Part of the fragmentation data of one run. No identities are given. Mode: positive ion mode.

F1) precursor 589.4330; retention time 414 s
mass/charge: 589.4264; 493.1931; 455.2914; 385.1655; 306.1667; 258.9145; 184.8870; 117.0896; 113.0607; 108.0860
Relative: 100; 27; 30; 32; 32; 31; 26; 27; 31; 35

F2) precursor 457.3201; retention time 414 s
mass/charge: 447.1527; 390.1739; 343.1850; 342.2049; 195.1712; 178.9585; 171.1143; 163.1052; 114.0300; 61.0651
Relative: 93; 80; 96; 91; 89; 80; 87; 85; 100; 83

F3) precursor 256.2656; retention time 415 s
mass/charge: 256.2627; 196.1119; 187.1036; 171.1071; 167.0871; 156.0928; 149.9452; 116.1074; 102.1066; 91.0607
Relative: 100; 27; 27; 33; 24; 24; 23; 23; 25; 30

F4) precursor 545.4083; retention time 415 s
mass/charge: 543.3528; 530.1807; 396.2639; 362.2361; 320.8832; 317.8597; 256.1803; 187.0682; 156.1400; 145.0935
Relative: 80; 72; 74; 75; 91; 71; 72; 72; 100; 89

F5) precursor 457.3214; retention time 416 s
mass/charge: 413.9498; 321.8573; 307.1601; 284.1255; 261.1285; 213.1288; 201.0402; 184.8913; 124.0808; 121.0247
Relative: 72; 81; 76; 91; 91; 83; 74; 86; 100; 74

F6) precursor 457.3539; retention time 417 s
mass/charge: 457.3477; 437.9830; 343.7864; 331.2141; 315.1969; 300.6869; 294.1772; 261.1324; 179.8089; 100.0470
Relative: 100; 6; 5; 8; 6; 7; 6; 7; 6; 6

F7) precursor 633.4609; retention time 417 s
mass/charge: 633.4547; 591.3535; 547.1966; 468.2811; 447.1697; 353.2645; 301.1308; 198.9544; 119.0642; 107.9620
Relative: 100; 15; 16; 15; 17; 21; 17; 22; 15; 21

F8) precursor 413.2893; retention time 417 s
mass/charge: 413.2862; 393.2979; 367.2882; 353.2876; 288.2807; 186.0895; 145.1007; 134.1477; 113.1010; 104.1374
Relative: 100; 40; 40; 34; 47; 35; 37; 33; 34; 35

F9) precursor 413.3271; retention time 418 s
mass/charge: 413.3222; 376.0179; 365.4295; 295.2012; 278.1654; 247.0659; 228.7807; 222.1253; 192.9174; 141.0583
Relative: 100; 13; 11; 14; 13; 12; 12; 13; 14; 12

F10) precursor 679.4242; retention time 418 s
mass/charge: 679.4281; 677.4680; 677.4309; 677.4067; 609.0643; 447.2038; 291.8845; 219.1688; 147.0397; 64.0912
Relative: 100; 51; 32; 33; 23; 24; 24; 23; 29; 23

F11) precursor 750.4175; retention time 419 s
mass/charge: 712.4258; 712.3720; 711.3755; 710.3812; 709.3737; 693.3618; 501.3339; 401.2126; 380.8578; 309.1451
Relative: 23; 23; 60; 57; 100; 26; 23; 23; 21; 24

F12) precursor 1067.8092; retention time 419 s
mass/charge: 688.9130; 555.3739; 554.3919; 553.3848; 538.4002; 537.3929; 314.1887; 313.2124; 313.1783; 250.1792
Relative: 19; 17; 35; 100; 20; 36; 28; 17; 53; 17

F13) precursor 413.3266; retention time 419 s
mass/charge: 413.3211; 405.2054; 355.9831; 252.1666; 240.8701; 232.9967; 199.2524; 196.9943; 149.0960; 124.9916
Relative: 100; 8; 9; 8; 10; 8; 8; 9; 8; 8

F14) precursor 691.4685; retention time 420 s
mass/charge: 691.4670; 689.4147; 555.4130; 553.4119; 450.1172; 354.2690; 331.2088; 184.8834; 163.1462; 162.1258
Relative: 100; 27; 21; 24; 23; 26; 22; 24; 22; 23

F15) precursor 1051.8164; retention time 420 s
mass/charge: 553.2574; 540.6891; 540.4095; 539.3894; 538.3993; 537.3894; 439.4427; 411.9846; 314.1874; 313.2029
Relative: 8; 6; 8; 16; 41; 100; 6; 7; 7; 6

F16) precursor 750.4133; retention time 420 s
mass/charge: 712.3743; 711.3890; 710.3841; 709.3809; 695.3440; 693.3406; 494.3129; 303.1240; 291.0724; 188.8941
Relative: 54; 58; 62; 100; 42; 66; 26; 22; 23; 25

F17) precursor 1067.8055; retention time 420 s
mass/charge: 739.6479; 555.3939; 554.3968; 554.2571; 553.3870; 553.2521; 538.3967; 537.3829; 315.1831; 313.1774
Relative: 25; 29; 37; 56; 100; 73; 22; 41; 39; 68

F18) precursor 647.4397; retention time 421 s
mass/charge: 647.4348; 594.9103; 450.7493; 361.1113; 347.1856; 342.1602; 315.0443; 262.2846; 146.9041; 122.0989
Relative: 100; 14; 14; 12; 12; 12; 13; 14; 13; 13

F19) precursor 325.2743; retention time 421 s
mass/charge: 323.2401; 281.1736; 212.1401; 185.1075; 180.8242; 174.0925; 172.9598; 134.9440; 116.9839; 105.0634
Relative: 81; 81; 87; 87; 69; 100; 74; 67; 85; 78

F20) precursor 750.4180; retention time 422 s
mass/charge: 712.3689; 711.3853; 710.3940; 709.3762; 695.3299; 694.3633; 693.3515; 331.1476; 306.9050; 265.0835
Relative: 40; 73; 62; 100; 25; 38; 50; 26; 25; 24

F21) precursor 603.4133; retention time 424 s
mass/charge: 601.3690; 600.4425; 567.8208; 537.3831; 519.3983; 490.3098; 355.1447; 339.2209; 325.2792; 151.8764
Relative: 100; 73; 82; 95; 68; 68; 68; 73; 79; 74

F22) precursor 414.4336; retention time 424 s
mass/charge: 397.4178; 396.4274; 366.4105; 354.1739; 351.3328; 315.8501; 297.1985; 206.1944; 180.9472; 149.1416
Relative: 41; 100; 40; 31; 27; 36; 27; 34; 31; 31

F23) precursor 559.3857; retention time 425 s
mass/charge: 514.3729; 423.3968; 420.4858; 348.1389; 344.8933; 269.8033; 216.9312; 184.8907; 170.8874; 115.0799
Relative: 81; 89; 70; 80; 76; 70; 80; 81; 78; 100

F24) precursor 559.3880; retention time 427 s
mass/charge: 557.3455; 371.1234; 355.8880; 327.1740; 262.8877; 261.0385; 242.8814; 184.8936; 138.0927; 129.8281
Relative: 85; 96; 94; 100; 92; 96; 83; 85; 81; 85

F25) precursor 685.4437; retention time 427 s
mass/charge: 685.4426; 683.4393; 651.4138; 473.7401; 344.1548; 246.0494; 191.0717; 189.0193; 184.8936; 48.9324
Relative: 100; 28; 29; 33; 28; 27; 35; 26; 40; 27

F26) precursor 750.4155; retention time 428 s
mass/charge: 713.3757; 712.3697; 711.3726; 710.3751; 709.3695; 695.3434; 693.3488; 579.4672; 537.3734; 387.1963
Relative: 44; 56; 73; 50; 100; 37; 30; 29; 34; 34

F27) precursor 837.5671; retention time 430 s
mass/charge: 837.5601; 834.8184; 703.7746; 670.5672; 537.4248; 529.7009; 325.1610; 226.9262; 219.1622; 184.8895
Relative: 100; 29; 19; 20; 20; 23; 24; 20; 21; 21

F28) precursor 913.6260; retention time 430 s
mass/charge: 538.3993; 537.3893; 518.2516; 401.2059; 400.2104; 399.2070; 358.3015; 339.3568; 266.9794; 243.2693
Relative: 12; 12; 11; 22; 38; 100; 17; 11; 11; 10

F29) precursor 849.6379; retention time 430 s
mass/charge: 617.9016; 581.1021; 577.3226; 539.3801; 538.4727; 538.3867; 537.3889; 446.7059; 370.2420; 119.0857
Relative: 31; 27; 33; 29; 34; 41; 100; 31; 29; 31

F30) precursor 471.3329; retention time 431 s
mass/charge: 471.3290; 460.4828; 457.3233; 425.3411; 321.1075; 236.1450; 191.0884; 161.1006; 129.9892; 109.1043
Relative: 100; 19; 20; 18; 21; 16; 19; 19; 17; 16

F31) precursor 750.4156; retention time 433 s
mass/charge: 712.3799; 711.3840; 710.3843; 709.3832; 694.3447; 693.3563; 633.4607; 404.1437; 240.9563; 228.1365
Relative: 39; 57; 76; 100; 19; 28; 19; 16; 18; 15

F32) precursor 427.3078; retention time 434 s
mass/charge: 427.3028; 425.3414; 425.2870; 343.1185; 276.1768; 241.0891; 212.1448; 198.1270; 152.0460; 135.1153
Relative: 100; 26; 52; 32; 26; 31; 29; 32; 29; 30

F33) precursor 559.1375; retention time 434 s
mass/charge: 559.1350; 556.3506; 427.7215; 424.3937; 360.0598; 324.3257; 287.0281; 267.1164; 159.1211; 154.0108
Relative: 100; 69; 60; 59; 77; 59; 91; 72; 64; 59

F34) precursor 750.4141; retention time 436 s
mass/charge: 712.3738; 711.3776; 710.3806; 709.3750; 695.3505; 693.3325; 452.5344; 380.2471; 192.1353; 80.8994
Relative: 29; 44; 45; 100; 10; 22; 10; 11; 10; 11

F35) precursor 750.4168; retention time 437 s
mass/charge: 716.1906; 712.3864; 711.3713; 710.3843; 709.3782; 694.3448; 693.3458; 537.3864; 487.1696; 128.9611
Relative: 12; 13; 59; 44; 100; 13; 15; 16; 12; 12

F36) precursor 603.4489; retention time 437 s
mass/charge: 603.4425; 601.3724; 577.3279; 539.4066; 538.3848; 537.3929; 518.3717; 517.3600; 410.2926; 201.9611
Relative: 100; 12; 10; 12; 18; 28; 14; 19; 11; 10

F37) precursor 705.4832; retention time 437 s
mass/charge: 656.5453; 569.8725; 538.3851; 525.2946; 441.1749; 430.8430; 367.1848; 251.1840; 249.0717; 159.0257
Relative: 73; 100; 69; 69; 71; 89; 92; 85; 83; 92

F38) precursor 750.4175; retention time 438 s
mass/charge: 712.3845; 711.3785; 710.3735; 709.3756; 695.3538; 694.3684; 693.3412; 655.3145; 537.3893; 108.0839
Relative: 40; 100; 79; 88; 37; 42; 47; 20; 28; 23

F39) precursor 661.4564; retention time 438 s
mass/charge: 661.4468; 495.2679; 476.9908; 439.2517; 383.1282; 307.1083; 244.8397; 217.9794; 117.0873; 108.8758
Relative: 100; 14; 15; 16; 25; 16; 15; 14; 19; 12

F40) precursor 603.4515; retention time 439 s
mass/charge: 538.3867; 537.3928; 517.3716; 404.6996; 385.1651; 234.9842; 228.1483; 226.9503; 214.9398; 54.0658
Relative: 41; 100; 38; 28; 29; 34; 32; 34; 29; 28

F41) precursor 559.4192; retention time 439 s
mass/charge: 559.4146; 553.2746; 542.0862; 536.6271; 494.7232; 435.3122; 417.2562; 381.1716; 368.9756; 234.9903
Relative: 100; 12; 10; 10; 10; 13; 10; 10; 12; 10

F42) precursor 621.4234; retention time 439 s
mass/charge: 621.4161; 581.3290; 579.3792; 579.3247; 578.3457; 537.3903; 410.1368; 242.9553; 240.9571; 168.9335
Relative: 94; 54; 52; 73; 47; 64; 43; 90; 100; 75

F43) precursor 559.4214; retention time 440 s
mass/charge: 557.4485; 544.5030; 517.3356; 508.8293; 473.3304; 393.0446; 301.2065; 184.8936; 183.1171; 152.1096
Relative: 37; 42; 49; 53; 40; 41; 100; 37; 50; 41

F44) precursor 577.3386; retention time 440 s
mass/charge: 577.3315; 575.4152; 259.1094; 241.9610; 240.9569; 191.9918; 188.9482; 186.9535; 168.9399; 123.0782
Relative: 32; 40; 34; 100; 45; 34; 38; 41; 38; 32

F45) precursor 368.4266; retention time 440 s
mass/charge: 359.0340; 318.1786; 267.2006; 203.1534; 198.2191; 170.0898; 144.1382; 130.1526; 106.0552; 57.9848
Relative: 86; 88; 94; 92; 88; 84; 100; 80; 76; 78

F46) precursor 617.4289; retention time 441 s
mass/charge: 617.4234; 580.3358; 578.3338; 411.1499; 410.1550; 409.1440; 242.9562; 240.9577; 224.9409; 170.9305
Relative: 100; 37; 29; 33; 26; 30; 36; 74; 37; 33

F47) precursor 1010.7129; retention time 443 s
mass/charge: 539.3902; 538.4003; 537.3923; 497.2968; 496.2931; 494.8240; 369.2012; 369.1668; 362.9261; 329.2097
Relative: 10; 19; 100; 16; 48; 4; 4; 4; 5; 5

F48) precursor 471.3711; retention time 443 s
mass/charge: 428.2070; 403.1675; 362.1870; 306.1182; 250.0596; 215.0332; 177.1337; 159.8575; 158.9654; 152.8414
Relative: 36; 30; 100; 48; 62; 30; 30; 29; 34; 28

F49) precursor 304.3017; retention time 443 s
mass/charge: 304.3049; 262.0494; 216.9785; 213.1460; 212.2356; 182.9368; 179.0142; 172.0841; 126.0528; 124.0740
Relative: 100; 51; 46; 46; 71; 49; 47; 44; 46; 44

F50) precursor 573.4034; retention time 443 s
mass/charge: 570.8848; 570.3190; 527.3981; 403.1595; 240.9584; 236.1450; 196.9491; 170.8097; 153.0538; 109.0981
Relative: 24; 23; 29; 24; 100; 27; 24; 26; 26; 26

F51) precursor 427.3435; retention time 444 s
mass/charge: 424.2420; 415.6644; 385.1616; 378.2398; 368.2538; 324.8493; 323.6594; 273.3263; 246.0530; 234.9966
Relative: 73; 87; 71; 87; 71; 98; 76; 89; 100; 96

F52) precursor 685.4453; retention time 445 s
mass/charge: 682.7924; 662.9310; 593.1163; 538.1595; 537.3867; 496.2433; 433.2760; 304.1986; 244.8618; 221.0879
Relative: 82; 93; 91; 82; 98; 89; 96; 100; 83; 80

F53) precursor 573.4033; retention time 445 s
mass/charge: 573.3976; 571.5004; 459.4032; 406.8289; 241.8964; 240.9540; 183.1147; 168.9322; 131.9254; 115.0289
Relative: 100; 21; 18; 16; 17; 54; 21; 20; 22; 16

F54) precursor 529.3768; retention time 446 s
mass/charge: 529.3690; 492.2429; 465.3262; 322.1498; 314.0879; 204.1535; 143.0157; 115.0173; 105.0696; 105.0019
Relative: 100; 12; 11; 12; 12; 11; 65; 16; 11; 22

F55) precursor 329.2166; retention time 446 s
mass/charge: 218.9778; 216.9844; 196.9245; 182.9445; 180.9441; 162.9361; 155.0234; 154.9533; 134.9414; 117.9266
Relative: 63; 47; 37; 52; 100; 59; 35; 41; 65; 35

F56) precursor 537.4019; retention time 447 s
mass/charge: 491.5631; 391.8896; 370.2164; 369.2040; 363.9957; 325.1864; 205.1529; 181.0332; 144.9375; 91.0036
Relative: 30; 29; 33; 100; 26; 30; 26; 26; 28; 27

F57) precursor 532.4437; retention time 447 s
mass/charge: 530.3755; 529.3774; 529.3461; 385.1753; 216.9851; 145.0094; 144.0139; 143.0150; 113.1283; 107.0012
Relative: 25; 33; 34; 30; 26; 31; 24; 100; 29; 28

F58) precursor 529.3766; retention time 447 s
mass/charge: 529.3746; 527.4271; 476.2175; 329.2115; 144.0168; 143.0179; 111.1094; 107.0847; 104.9998; 77.0177
Relative: 61; 31; 30; 50; 34; 66; 29; 33; 100; 38

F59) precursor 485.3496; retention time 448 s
mass/charge: 466.2889; 460.2057; 371.1970; 365.1818; 330.7376; 330.1587; 184.8886; 182.0659; 143.9736; 133.1100
Relative: 80; 89; 100; 87; 78; 78; 93; 82; 100; 87

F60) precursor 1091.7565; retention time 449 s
mass/charge: 580.3347; 579.3307; 578.3384; 577.3309; 411.1419; 410.1472; 409.1454; 242.9577; 240.9584; 143.0137
Relative: 24; 75; 37; 100; 19; 10; 28; 14; 33; 13

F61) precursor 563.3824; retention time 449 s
mass/charge: 561.4025; 561.3572; 560.4030; 369.1405; 283.2706; 255.8173; 240.1413; 226.9476; 187.1526; 77.9076
Relative: 100; 81; 79; 72; 81; 75; 89; 74; 91; 74

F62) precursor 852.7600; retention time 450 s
mass/charge: 579.3306; 537.3920; 329.2150; 292.2788; 261.0359; 249.9020; 161.0200; 145.0127; 144.0143; 143.0157
Relative: 31; 53; 33; 19; 20; 20; 22; 28; 20; 100

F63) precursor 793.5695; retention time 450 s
mass/charge: 793.5590; 778.7517; 733.4781; 537.3904; 534.8894; 473.2691; 451.2721; 450.2897; 329.1650; 76.8973
Relative: 89; 67; 55; 92; 100; 53; 53; 56; 68; 59

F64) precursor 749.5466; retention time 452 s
mass/charge: 711.3795; 710.3840; 709.3779; 696.3458; 694.3644; 693.3491; 631.4078; 537.3876; 441.2974; 270.1239
Relative: 48; 34; 100; 9; 12; 14; 11; 17; 9; 10

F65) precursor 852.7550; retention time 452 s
mass/charge: 543.4497; 537.4061; 411.1558; 379.0026; 329.2253; 321.3180; 161.0257; 143.0135; 116.0215; 115.0189
Relative: 21; 31; 24; 21; 25; 20; 80; 100; 21; 26

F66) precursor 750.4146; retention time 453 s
mass/charge: 713.3894; 712.3848; 711.3821; 710.3845; 709.3800; 693.3599; 656.3189; 653.3209; 537.3953; 496.7664
Relative: 24; 31; 40; 72; 100; 19; 14; 12; 14; 13

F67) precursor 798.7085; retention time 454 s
mass/charge: 751.3635; 749.3538; 677.3254; 544.3655; 543.8678; 543.3674; 284.2920; 161.0253; 143.0160; 115.0218
Relative: 29; 31; 22; 32; 26; 41; 92; 28; 100; 33

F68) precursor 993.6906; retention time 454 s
mass/charge: 540.4035; 539.3986; 538.3994; 537.4651; 537.3916; 481.2756; 480.2704; 479.2653; 457.2735; 143.0167
Relative: 3; 10; 33; 3; 100; 5; 28; 57; 4; 7

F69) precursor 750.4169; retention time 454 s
mass/charge: 712.3750; 711.3790; 710.3808; 709.3748; 696.3391; 695.3389; 694.3456; 693.3469; 653.3117; 537.3956
Relative: 21; 43; 57; 100; 13; 11; 18; 22; 11; 18

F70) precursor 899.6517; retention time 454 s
mass/charge: 897.6108; 619.2708; 583.4026; 539.3822; 538.3900; 537.3916; 535.6821; 510.8113; 363.0504; 211.1729
Relative: 13; 11; 10; 26; 41; 100; 11; 10; 11; 13

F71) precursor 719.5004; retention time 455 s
mass/charge: 719.4937; 716.4327; 634.4068; 447.0005; 400.7013; 313.2910; 262.8619; 221.1409; 152.1440; 131.9184
Relative: 100; 28; 25; 30; 24; 28; 34; 40; 26; 40

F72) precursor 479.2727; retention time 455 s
mass/charge: 405.1763; 356.1700; 339.9292; 307.1052; 273.2570; 251.0377; 146.0707; 142.9388; 127.0851; 107.0867
Relative: 55; 55; 52; 54; 59; 100; 48; 48; 51; 95

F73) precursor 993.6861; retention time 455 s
mass/charge: 539.3873; 538.3980; 537.3914; 481.2838; 480.2691; 479.2653; 363.1656; 329.2152; 308.1071; 143.0146
Relative: 13; 38; 100; 11; 32; 63; 13; 7; 8; 9

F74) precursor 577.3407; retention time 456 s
mass/charge: 574.4381; 411.1398; 409.1414; 242.9525; 241.9561; 240.9565; 224.9330; 186.9505; 170.9317; 168.9347
Relative: 33; 33; 75; 100; 33; 94; 25; 36; 50; 31

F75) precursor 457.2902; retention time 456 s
mass/charge: 455.3477; 401.2216; 384.1385; 345.0049; 290.1013; 289.0940; 269.1238; 234.2068; 165.1629; 153.0932
Relative: 46; 100; 39; 55; 38; 76; 49; 41; 37; 55

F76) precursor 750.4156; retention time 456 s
mass/charge: 713.3749; 712.3773; 711.3696; 710.3790; 709.3769; 695.3481; 694.3328; 693.3414; 632.4158; 577.3374
Relative: 18; 25; 26; 34; 100; 22; 13; 19; 9; 10

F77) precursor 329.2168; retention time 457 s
mass/charge: 234.9536; 219.9793; 182.9377; 180.9442; 164.9260; 162.9364; 160.9717; 136.9341; 134.9378; 116.9283
Relative: 38; 45; 40; 47; 41; 81; 38; 67; 100; 68

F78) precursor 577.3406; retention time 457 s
mass/charge: 495.4539; 412.1289; 411.1541; 409.1428; 242.9545; 240.9578; 222.9472; 190.9618; 170.9352; 168.9358
Relative: 44; 37; 52; 100; 38; 88; 44; 39; 49; 100

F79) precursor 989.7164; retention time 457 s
mass/charge: 475.2907; 420.2358; 419.2333; 364.1718; 363.1695; 329.2099; 308.1119; 307.1064; 251.0466; 143.0159
Relative: 34; 13; 53; 42; 100; 15; 12; 38; 14; 32

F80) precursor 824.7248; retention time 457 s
mass/charge: 538.3748; 537.3887; 385.3108; 329.2150; 310.3083; 163.0202; 161.0299; 144.0189; 143.0146; 115.0199
Relative: 18; 13; 21; 30; 18; 17; 19; 22; 100; 31

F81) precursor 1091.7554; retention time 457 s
mass/charge: 580.3362; 579.3292; 578.3364; 577.3329; 411.1389; 409.1389; 330.2162; 329.2075; 242.9580; 240.9578
Relative: 30; 41; 33; 100; 12; 26; 5; 6; 14; 20

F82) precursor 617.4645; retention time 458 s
mass/charge: 617.4583; 578.3288; 577.3302; 411.1382; 409.1403; 242.9497; 240.9572; 224.9408; 180.9485; 168.9352
Relative: 19; 26; 39; 25; 25; 33; 100; 15; 15; 22

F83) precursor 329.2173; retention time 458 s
mass/charge: 273.0428; 216.9837; 180.9467; 167.0327; 162.9328; 136.9325; 134.9404; 130.9963; 117.9351; 116.9288
Relative: 78; 50; 84; 56; 90; 52; 83; 100; 53; 78

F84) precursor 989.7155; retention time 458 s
mass/charge: 476.2990; 475.2946; 420.2329; 419.2324; 364.1721; 363.1701; 329.2103; 307.1063; 251.0445; 143.0144
Relative: 13; 21; 17; 57; 27; 100; 13; 48; 20; 39

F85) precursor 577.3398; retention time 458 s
mass/charge: 577.3362; 574.4489; 574.4103; 411.1288; 409.1563; 242.9532; 240.9573; 222.9456; 196.9433; 170.9341
Relative: 21; 23; 35; 42; 21; 63; 100; 30; 33; 25

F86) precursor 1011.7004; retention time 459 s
mass/charge: 540.3997; 539.3906; 538.3886; 537.3912; 518.5231; 499.2727; 497.2795; 495.2738; 226.9545; 67.9214
Relative: 5; 11; 27; 100; 4; 6; 6; 4; 6; 4

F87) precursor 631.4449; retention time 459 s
mass/charge: 631.4371; 537.3875; 470.3538; 403.3188; 284.9910; 260.9515; 211.0962; 205.0870; 185.9342; 150.1349
Relative: 100; 13; 14; 13; 13; 13; 13; 15; 14; 14

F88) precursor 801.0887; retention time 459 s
mass/charge: 751.3574; 749.3779; 544.3685; 543.8617; 543.3694; 509.1480; 460.7680; 459.7710; 459.2752; 375.6893
Relative: 86; 100; 86; 100; 65; 85; 72; 94; 70; 67

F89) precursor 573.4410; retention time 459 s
mass/charge: 496.3176; 424.1632; 338.0122; 240.9562; 148.1224; 133.0316; 121.1032; 119.0878; 115.0244; 62.0080
Relative: 42; 36; 39; 100; 36; 36; 38; 33; 36; 38

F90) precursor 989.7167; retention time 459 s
mass/charge: 475.2936; 420.2367; 419.2336; 364.1747; 363.1700; 308.1093; 307.1069; 251.0447; 143.0153; 115.0197
Relative: 10; 9; 35; 29; 100; 8; 45; 14; 24; 6

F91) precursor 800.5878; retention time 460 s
mass/charge: 752.3513; 751.3464; 749.3500; 677.3394; 544.3695; 543.3644; 537.3984; 329.1076; 236.9482; 234.9578
Relative: 81; 42; 67; 58; 100; 67; 80; 52; 48; 47

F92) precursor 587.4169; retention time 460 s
mass/charge: 587.4118; 566.5137; 519.2717; 389.7217; 367.1316; 247.2126; 244.0744; 144.0165; 143.0188; 132.0877
Relative: 100; 10; 14; 11; 13; 11; 10; 13; 12; 12

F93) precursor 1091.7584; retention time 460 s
mass/charge: 581.3265; 580.3254; 579.3317; 578.3364; 577.3301; 411.1453; 410.1614; 409.1452; 242.9530; 240.9560
Relative: 9; 34; 81; 60; 100; 36; 12; 47; 22; 34

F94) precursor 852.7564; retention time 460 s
mass/charge: 680.4434; 654.9044; 338.3386; 329.2161; 303.2967; 161.0247; 143.0152; 133.0319; 125.1071; 107.0744
Relative: 23; 24; 24; 62; 27; 36; 100; 23; 23; 24

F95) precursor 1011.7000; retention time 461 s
mass/charge: 948.5989; 539.3926; 538.3986; 537.3940; 497.2753; 485.8038; 475.2930; 417.2037; 149.1394; 143.0103
Relative: 7; 21; 40; 100; 12; 8; 6; 7; 8; 14

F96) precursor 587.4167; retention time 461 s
mass/charge: 587.4108; 579.6691; 519.2451; 414.4316; 291.1092; 221.1204; 220.2186; 219.1861; 164.1389; 163.0772
Relative: 100; 16; 17; 17; 16; 14; 16; 16; 14; 16

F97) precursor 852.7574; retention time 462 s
mass/charge: 590.7047; 339.3379; 339.2289; 329.2211; 286.9404; 280.8637; 161.0303; 143.0145; 115.9680; 86.0877
Relative: 24; 23; 21; 45; 23; 22; 41; 100; 26; 21

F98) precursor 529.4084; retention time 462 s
mass/charge: 529.4075; 526.8516; 189.1565; 179.0782; 167.0716; 163.1496; 143.0146; 115.0190; 105.0005; 90.0133
Relative: 23; 19; 17; 17; 19; 19; 100; 21; 82; 18

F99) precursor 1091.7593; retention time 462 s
mass/charge: 581.3311; 580.3344; 579.3310; 578.3398; 577.4023; 577.3339; 411.1414; 409.1494; 242.9518; 240.9546
Relative: 11; 33; 88; 49; 14; 100; 24; 40; 14; 25

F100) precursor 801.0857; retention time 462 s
mass/charge: 749.3644; 544.8787; 544.3719; 543.8719; 543.3734; 537.3918; 333.1130; 331.1104; 329.1050; 143.0145
Relative: 52; 58; 67; 100; 51; 65; 37; 81; 77; 56

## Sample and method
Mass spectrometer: maXis
Preparation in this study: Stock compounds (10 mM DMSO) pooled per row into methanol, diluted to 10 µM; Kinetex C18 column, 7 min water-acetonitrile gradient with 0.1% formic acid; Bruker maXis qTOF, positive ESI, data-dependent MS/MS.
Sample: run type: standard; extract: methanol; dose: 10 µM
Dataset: NIH Pharmacologically Active Library
